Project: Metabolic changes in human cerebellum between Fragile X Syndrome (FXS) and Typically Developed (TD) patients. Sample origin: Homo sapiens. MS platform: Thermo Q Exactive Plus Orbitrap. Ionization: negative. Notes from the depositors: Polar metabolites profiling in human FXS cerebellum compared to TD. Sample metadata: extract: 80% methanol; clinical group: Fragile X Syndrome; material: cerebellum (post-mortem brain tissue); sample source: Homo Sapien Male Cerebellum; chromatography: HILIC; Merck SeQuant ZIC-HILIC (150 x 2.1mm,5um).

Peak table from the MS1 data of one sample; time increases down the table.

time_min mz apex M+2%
7.52 114.018 2.2e4 -
7.52 121.943 1.9e4 -
7.53 261.012 2.1e4 -
7.55 197.807 1.8e5 -
7.55 162.842 1.7e5 -
7.55 200.806 1.7e5 -
7.55 172.842 1.6e5 -
7.55 164.839 1.6e5 -
7.55 343.886 1.5e5 76
7.55 195.810 1.3e5 -
7.55 198.808 1.3e5 -
7.55 167.833 1.2e5 -
7.55 246.057 1.0e5 42
7.55 154.868 1.0e5 -
7.55 94.924 9.1e4 -
7.55 202.803 8.1e4 -
7.55 144.865 7.5e4 -
7.55 157.862 7.4e4 -
7.55 239.030 7.0e4 -
7.55 189.861 6.9e4 -
7.55 272.794 5.7e4 20
7.55 174.886 5.4e4 -
7.55 166.834 5.3e4 -
7.55 176.836 5.0e4 -
7.55 234.820 4.7e4 -
7.55 272.968 4.7e4 -
7.55 255.791 4.3e4 -
7.55 178.858 4.2e4 -
7.55 126.899 4.0e4 -
7.55 108.898 3.7e4 -
7.55 174.860 3.3e4 -
7.55 145.061 3.3e4 -
7.55 168.831 2.8e4 -
7.55 72.008 2.8e4 -
7.55 176.858 2.7e4 -
7.55 255.822 2.6e4 -
7.55 274.965 2.6e4 -
7.55 74.961 2.5e4 -
7.55 110.895 2.1e4 -
7.55 347.880 2.0e4 -
7.55 315.855 6.3e4 -
7.57 107.035 1.5e5 -
7.57 91.029 6.5e4 -
7.57 92.024 6.1e4 -
7.57 253.794 5.8e4 -
7.57 150.066 5.0e4 -
7.57 317.852 4.6e4 -
7.57 134.035 4.6e4 -
7.57 380.881 3.1e4 63
7.57 82.028 3.0e4 -
7.57 93.000 2.7e4 -
7.57 176.883 2.6e4 -
7.57 182.861 2.1e4 -
7.57 148.891 2.0e4 -
7.57 271.797 2.0e4 -
7.57 126.055 2.0e4 -
7.57 268.802 1.9e4 -
7.60 244.067 9.8e4 -
7.60 203.053 9.4e4 -
7.60 136.898 8.5e4 -
7.60 247.040 8.5e4 -
7.60 209.066 3.5e4 -
7.60 298.982 3.0e4 -
7.60 172.142 2.2e4 -
7.60 236.817 2.2e4 -
7.60 241.027 2.1e4 -
7.60 277.051 2.0e4 -
7.62 190.858 6.3e4 -
7.62 275.054 5.8e4 -
7.62 119.946 5.5e4 -
7.62 116.922 2.6e4 -
7.62 208.985 2.2e4 -
7.62 219.027 2.1e4 -
7.62 199.097 2.1e4 -
7.63 232.094 4.8e4 -
7.65 280.997 8.8e4 -
7.65 236.991 3.0e4 -
7.65 123.901 2.5e4 -
7.65 166.043 2.4e4 -
7.65 94.925 2.2e4 -
7.65 276.985 2.1e4 -
7.65 243.046 2.5e4 -
7.67 166.956 1.9e4 -
7.67 290.088 8.3e4 -
7.69 161.056 4.4e4 -
7.69 156.920 3.9e4 -
7.69 119.034 3.3e4 -
7.70 273.121 2.4e4 -
7.72 118.926 1.4e5 -
7.72 200.895 3.6e4 -
7.72 122.966 3.3e4 -
7.72 240.887 2.2e4 -
7.72 194.876 2.2e4 -
7.72 308.992 2.1e4 -
7.72 302.022 2.0e4 -
7.74 272.063 7.6e4 -
7.74 206.046 3.6e4 -
7.74 116.923 3.3e4 -
7.74 162.959 2.9e4 -
7.77 161.913 1.2e5 -
7.77 134.912 5.9e4 -
7.77 138.909 4.8e4 -
7.77 204.913 2.7e4 -
7.77 100.925 2.0e4 -
7.79 92.928 1.5e5 -
7.79 195.905 1.2e5 -
7.79 245.114 5.9e4 -
7.79 136.996 2.3e4 -
7.79 188.939 2.2e4 -
7.79 99.044 2.1e4 -
7.79 226.844 2.0e4 -
7.82 192.911 4.4e4 -
7.82 193.976 3.7e4 -
7.82 330.081 2.3e4 -
7.82 119.053 2.3e4 -
7.84 107.035 1.2e5 -
7.84 101.059 1.2e5 -
7.84 203.028 8.9e4 -
7.84 191.980 7.4e4 -
7.84 155.975 5.2e4 -
7.84 163.061 5.1e4 -
7.84 242.052 5.1e4 -
7.84 325.089 4.7e4 -
7.84 357.013 4.4e4 -
7.84 217.976 3.7e4 -
7.84 134.035 3.6e4 -
7.84 82.028 3.6e4 -
7.84 150.066 3.4e4 -
7.84 92.024 3.3e4 -
7.84 196.903 2.7e4 -
7.84 293.029 2.5e4 -
7.84 158.042 2.5e4 -
7.84 97.039 2.4e4 -
7.84 108.020 2.1e4 -
7.84 189.077 2.1e4 -
7.84 187.061 2.1e4 -
7.84 94.029 2.1e4 -
7.84 124.000 2.0e4 -
7.84 257.953 2.0e4 -
7.85 259.091 3.3e4 -
7.87 302.073 1.9e5 -
7.87 129.055 1.3e5 -
7.87 288.120 6.4e4 -
7.87 239.077 3.4e4 -
7.87 116.932 3.1e4 -
7.87 173.986 2.6e4 -
7.87 113.034 2.2e4 -
7.87 94.992 2.1e4 -
7.87 74.989 1.9e4 -
7.87 305.040 1.9e4 -
7.89 129.018 9.5e4 -
7.89 116.931 5.5e4 -
7.89 192.036 5.1e4 -
7.89 136.918 3.6e4 -
7.89 298.114 3.5e4 -
7.89 96.976 3.3e4 -
7.89 109.941 3.0e4 -
7.89 358.136 2.0e4 -
7.89 269.964 2.0e4 -
7.89 271.103 7.4e4 -
7.89 404.105 4.1e4 -
7.91 191.067 1.2e5 -
7.91 168.017 4.8e4 -
7.91 273.077 3.1e4 -
7.91 175.072 3.0e4 -
7.91 374.094 2.2e4 -
7.91 183.138 2.1e4 -
7.91 151.039 2.1e4 -
7.94 112.050 1.7e5 -
7.94 269.980 8.1e4 -
7.94 140.939 6.1e4 -
7.94 305.096 4.5e4 -
7.94 228.064 4.4e4 -
7.94 436.110 2.1e4 42
7.94 133.065 2.0e4 -
7.96 154.061 9.6e4 -
7.96 227.992 8.6e4 -
7.96 170.996 6.3e4 -
7.96 214.044 3.0e4 -
7.96 319.047 2.8e4 -
7.96 111.019 2.4e4 -
7.96 155.070 2.3e4 -
7.96 150.001 2.2e4 -
7.96 318.049 2.2e4 -
7.96 341.051 2.1e4 -
7.96 220.101 2.1e4 -
7.96 204.990 1.9e4 -
7.97 414.171 2.6e4 16
7.98 129.018 1.1e5 -
7.98 123.044 1.1e5 -
7.98 120.065 1.0e5 -
7.98 436.165 7.9e4 -
7.98 317.051 6.2e4 -
7.98 450.116 4.9e4 -
7.98 259.105 3.1e4 -
7.98 89.036 3.0e4 -
7.98 150.066 2.8e4 -
7.98 545.254 2.5e4 -
7.98 317.042 2.1e4 -
7.98 172.105 2.0e4 -
7.99 341.150 1.6e5 -
7.99 247.963 3.9e4 -
8.01 299.088 1.4e5 -
8.01 448.121 1.1e5 -
8.01 230.987 6.2e4 -
8.01 649.305 5.7e4 6
8.01 654.341 3.7e4 -
8.01 452.139 2.9e4 -
8.01 185.997 2.6e4 -
8.01 110.024 2.3e4 -
8.01 785.411 2.2e4 -
8.01 231.986 2.2e4 -
8.01 74.992 2.1e4 -
8.01 392.201 6.6e4 -
8.01 242.080 4.7e4 -
8.01 247.972 2.6e4 -
8.01 442.168 2.3e4 -
8.03 140.939 9.4e4 -
8.03 472.179 9.3e4 4
8.03 191.019 7.6e4 -
8.03 131.058 7.5e4 -
8.03 78.958 5.9e4 -
8.03 91.029 5.2e4 -
8.03 163.061 5.0e4 -
8.03 136.051 4.8e4 -
8.03 449.119 4.4e4 -
8.03 120.056 4.2e4 -
8.03 203.982 3.9e4 -
8.03 137.035 3.6e4 -
8.03 601.173 3.3e4 -
8.03 125.000 2.9e4 -
8.03 95.024 2.8e4 -
8.03 284.110 2.8e4 -
8.03 139.983 2.7e4 -
8.03 199.097 2.6e4 -
8.03 671.287 2.5e4 -
8.03 181.026 2.3e4 -
8.03 676.323 2.1e4 -
8.03 518.235 2.0e4 -
8.03 201.113 2.0e4 -
8.03 213.143 2.0e4 -
8.04 304.079 4.1e4 -
8.04 355.187 2.2e4 -
8.06 147.029 9.2e4 -
8.06 374.031 8.4e4 -
8.06 302.101 6.7e4 -
8.06 203.992 5.4e4 -
8.06 206.030 4.0e4 -
8.06 152.995 3.4e4 -
8.06 192.988 3.1e4 -
8.06 523.271 2.5e4 -
8.06 406.099 2.3e4 48
8.06 93.017 2.1e4 -
8.06 275.030 2.1e4 -
8.06 170.041 2.0e4 -
8.06 164.954 2.0e4 -
8.06 231.098 1.0e5 -
8.06 540.217 5.9e4 -
8.06 342.153 3.5e4 -
8.06 644.269 2.6e4 -
8.08 129.018 1.4e5 -
8.08 211.082 1.2e5 -
8.08 226.048 8.6e4 -
8.08 310.126 6.7e4 -
8.08 218.078 6.1e4 -
8.08 319.091 4.8e4 -
8.08 320.101 3.6e4 -
8.08 257.099 3.5e4 -
8.08 144.974 2.9e4 -
8.08 151.039 2.1e4 -
8.10 87.044 1.3e5 -
8.10 274.078 3.5e4 -
8.10 143.034 3.1e4 -
8.10 168.102 2.6e4 -
8.10 122.032 2.5e4 -
8.10 169.086 2.4e4 -
8.10 111.044 2.3e4 -
8.10 85.998 2.3e4 -
8.10 463.121 2.3e4 -
8.10 324.058 2.1e4 -
8.10 152.923 2.0e4 -
8.13 294.029 4.2e4 -
8.13 213.149 3.5e4 -
8.13 451.165 2.3e4 -
8.15 84.008 1.9e5 -
8.15 402.165 9.6e4 -
8.15 314.088 3.9e4 -
8.15 277.059 3.8e4 -
8.15 357.152 3.5e4 -
8.15 332.051 2.4e4 -
8.15 320.095 1.9e4 -
8.16 325.125 7.8e4 -
8.16 487.179 3.9e4 -
8.16 478.121 3.1e4 53
8.18 230.039 1.4e5 -
8.18 278.981 5.5e4 -
8.18 381.110 4.9e4 -
8.18 127.039 2.2e4 -
8.18 466.164 2.2e4 -
8.20 115.039 1.3e5 -
8.20 337.089 1.3e5 -
8.20 356.150 5.8e4 -
8.20 284.980 5.5e4 -
8.20 347.060 5.4e4 -
8.20 183.986 5.0e4 -
8.20 291.131 4.0e4 -
8.20 97.039 3.3e4 -
8.20 219.991 3.0e4 -
8.20 125.034 3.0e4 -
8.20 122.024 2.9e4 -
8.20 301.998 2.6e4 -
8.20 152.923 2.4e4 -
8.20 245.987 2.4e4 -
8.20 192.911 2.4e4 -
8.20 91.029 2.3e4 -
8.20 493.120 6.4e4 40
8.20 262.972 4.2e4 -
8.20 329.087 4.2e4 -
8.22 202.071 1.8e5 -
8.22 347.051 5.8e4 -
8.22 183.017 5.8e4 -
8.22 132.922 5.4e4 -
8.22 101.932 5.3e4 -
8.22 201.997 4.3e4 -
8.22 202.083 3.0e4 -
8.22 349.046 2.7e4 -
8.22 336.106 2.7e4 -
8.22 98.938 2.5e4 -
8.22 409.041 2.4e4 -
8.22 388.877 2.2e4 -
8.22 481.165 2.2e4 -
8.22 224.958 2.1e4 -
8.25 143.915 1.7e5 -
8.25 87.007 1.4e5 -
8.25 142.998 1.3e5 -
8.25 99.924 1.1e5 -
8.25 218.992 8.8e4 -
8.25 146.058 7.4e4 -
8.25 472.065 6.8e4 45
8.25 124.001 5.4e4 -
8.25 201.965 4.7e4 -
8.25 460.110 4.3e4 -
8.25 169.123 3.7e4 -
8.25 220.987 3.3e4 -
8.25 327.992 2.6e4 -
8.25 124.000 2.2e4 -
8.25 364.092 2.1e4 -
8.25 319.078 1.4e5 -
8.25 335.095 8.6e4 -
8.25 288.930 2.6e4 -
8.25 640.117 2.0e4 -
8.25 387.987 2.0e4 -
8.27 173.008 1.3e5 -
8.27 79.956 9.1e4 -
8.27 238.020 8.8e4 -
8.27 124.010 7.2e4 -
8.27 145.055 7.0e4 -
8.27 276.948 4.5e4 -
8.27 101.071 3.2e4 -
8.27 338.093 2.1e4 -
8.28 308.033 4.6e4 -
8.28 436.113 2.6e4 -
8.28 619.063 2.1e4 51
8.30 272.956 8.7e4 -
8.30 145.066 7.8e4 -
8.30 125.006 7.2e4 -
8.30 322.022 7.2e4 -
8.30 111.008 6.9e4 -
8.30 451.011 6.8e4 49
8.30 205.921 6.2e4 -
8.30 147.065 6.0e4 -
8.30 112.987 5.3e4 -
8.30 270.077 5.2e4 -
8.30 439.055 3.7e4 -
8.30 430.954 3.4e4 -
8.30 471.071 3.4e4 -
8.30 229.044 3.0e4 -
8.30 189.003 2.4e4 -
8.30 292.954 2.0e4 -
8.30 598.008 2.0e4 -
8.30 431.952 3.4e4 17
8.32 236.005 1.9e5 -
8.32 190.035 9.8e4 -
8.32 298.024 8.9e4 -
8.32 145.067 7.9e4 -
8.32 99.007 7.3e4 -
8.32 226.996 6.5e4 -
8.32 163.999 6.1e4 -
8.32 255.019 4.8e4 -
8.32 418.001 3.8e4 -
8.32 308.956 3.7e4 -
8.32 367.052 3.2e4 -
8.32 97.028 3.2e4 -
8.32 257.948 2.8e4 -
8.32 371.083 2.5e4 -
8.32 365.135 2.0e4 -
8.33 256.939 1.8e5 -
8.33 351.057 1.5e5 -
8.33 576.953 3.1e4 59
8.33 521.034 3.1e4 -
